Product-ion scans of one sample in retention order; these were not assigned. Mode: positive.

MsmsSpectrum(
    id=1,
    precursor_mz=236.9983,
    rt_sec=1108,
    peaks=[(108.075,60),(118.065,999),(147.085,45),(149.949,68),(161.112,43),(177.067,66),(177.782,41),(189.110,64),(191.034,59),(194.999,144),(213.863,61),(217.062,311),(217.205,67),(235.057,36)]
)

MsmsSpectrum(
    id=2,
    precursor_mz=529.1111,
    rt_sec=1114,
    peaks=[(341.050,256),(411.223,104),(412.191,204),(439.131,99),(455.196,136),(456.142,90),(458.127,893),(459.093,200),(460.150,72),(465.107,102),(481.121,258),(482.114,118),(483.137,999),(484.138,275)]
)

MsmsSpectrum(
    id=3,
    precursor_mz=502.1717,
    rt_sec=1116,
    peaks=[(283.093,446),(316.897,264),(419.025,260),(420.031,999),(420.486,290),(430.168,547),(443.084,309),(471.965,283),(475.031,303),(482.798,247),(483.265,971),(483.788,345),(484.260,344),(484.688,421)]
)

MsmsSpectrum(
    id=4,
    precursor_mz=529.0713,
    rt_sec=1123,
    peaks=[(340.999,182),(411.114,115),(412.067,146),(426.073,85),(439.153,80),(455.198,151),(456.118,120),(458.125,866),(459.061,207),(481.145,138),(483.126,999),(484.213,271),(511.092,78),(513.671,73)]
)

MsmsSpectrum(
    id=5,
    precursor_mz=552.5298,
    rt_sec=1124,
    peaks=[(361.868,999),(362.891,159),(472.471,117),(473.279,150),(490.995,232),(492.379,157),(492.750,270),(493.543,127),(494.682,206),(495.434,238),(502.519,152),(521.623,114),(523.239,230),(523.625,159)]
)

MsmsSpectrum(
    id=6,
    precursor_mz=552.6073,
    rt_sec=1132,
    peaks=[(361.864,999),(363.001,123),(489.874,125),(491.914,132),(492.230,118),(492.953,153),(493.444,115),(494.978,162),(496.116,115),(502.022,122),(504.356,119),(521.235,134),(522.968,139),(534.556,118)]
)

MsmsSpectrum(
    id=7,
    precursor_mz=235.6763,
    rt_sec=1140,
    peaks=[(121.147,176),(131.051,273),(144.985,158),(157.084,235),(173.021,229),(177.191,221),(189.066,980),(191.016,506),(192.084,165),(193.921,210),(203.116,301),(207.077,648),(216.201,309),(217.091,999)]
)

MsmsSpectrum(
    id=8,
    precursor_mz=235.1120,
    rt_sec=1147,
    peaks=[(133.111,251),(135.053,344),(154.834,296),(163.167,206),(165.022,751),(175.054,483),(189.076,999),(189.887,298),(191.126,412),(199.117,205),(215.093,876),(217.016,562),(217.179,315),(220.134,456)]
)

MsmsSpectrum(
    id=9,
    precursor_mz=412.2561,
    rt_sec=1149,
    peaks=[(182.087,70),(214.072,383),(215.105,105),(217.152,94),(286.210,50),(337.242,75),(353.238,52),(355.236,172),(356.202,65),(384.224,200),(392.285,73),(393.300,124),(394.253,999),(395.253,256)]
)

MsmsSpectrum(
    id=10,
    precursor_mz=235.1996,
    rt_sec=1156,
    peaks=[(147.111,383),(161.073,327),(163.096,367),(175.016,535),(175.174,220),(175.866,469),(189.030,255),(189.235,267),(190.959,342),(191.141,329),(205.085,342),(207.001,649),(217.068,999),(219.905,219)]
)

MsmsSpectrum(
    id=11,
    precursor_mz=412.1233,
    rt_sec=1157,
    peaks=[(175.162,145),(189.953,265),(217.183,221),(231.188,157),(283.127,418),(287.235,143),(302.079,190),(313.156,162),(355.252,328),(384.155,227),(385.305,207),(389.163,198),(393.271,999),(394.218,884)]
)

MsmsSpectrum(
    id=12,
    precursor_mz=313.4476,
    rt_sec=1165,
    peaks=[(139.142,363),(159.115,470),(167.178,308),(178.127,327),(219.053,293),(228.084,325),(239.299,999),(257.220,829),(271.085,364),(271.741,454),(278.209,303),(285.336,541),(294.209,331),(305.303,307)]
)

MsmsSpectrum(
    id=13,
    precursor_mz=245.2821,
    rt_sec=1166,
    peaks=[(120.009,248),(157.120,238),(159.020,368),(170.029,236),(173.008,234),(176.209,246),(182.952,240),(185.009,224),(199.136,479),(203.105,367),(209.198,210),(217.168,447),(225.241,275),(227.100,999)]
)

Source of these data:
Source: Fungi
Mass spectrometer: amaZon X
Preparation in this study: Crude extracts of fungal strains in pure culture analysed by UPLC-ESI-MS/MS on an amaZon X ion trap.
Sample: material: crude extract of pure fungal culture; method: UPLC-ESI-MS/MS, amaZon X; setting: root endosphere isolate
Data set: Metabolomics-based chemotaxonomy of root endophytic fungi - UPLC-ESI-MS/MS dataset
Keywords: Endophytes, Fungi
MassIVE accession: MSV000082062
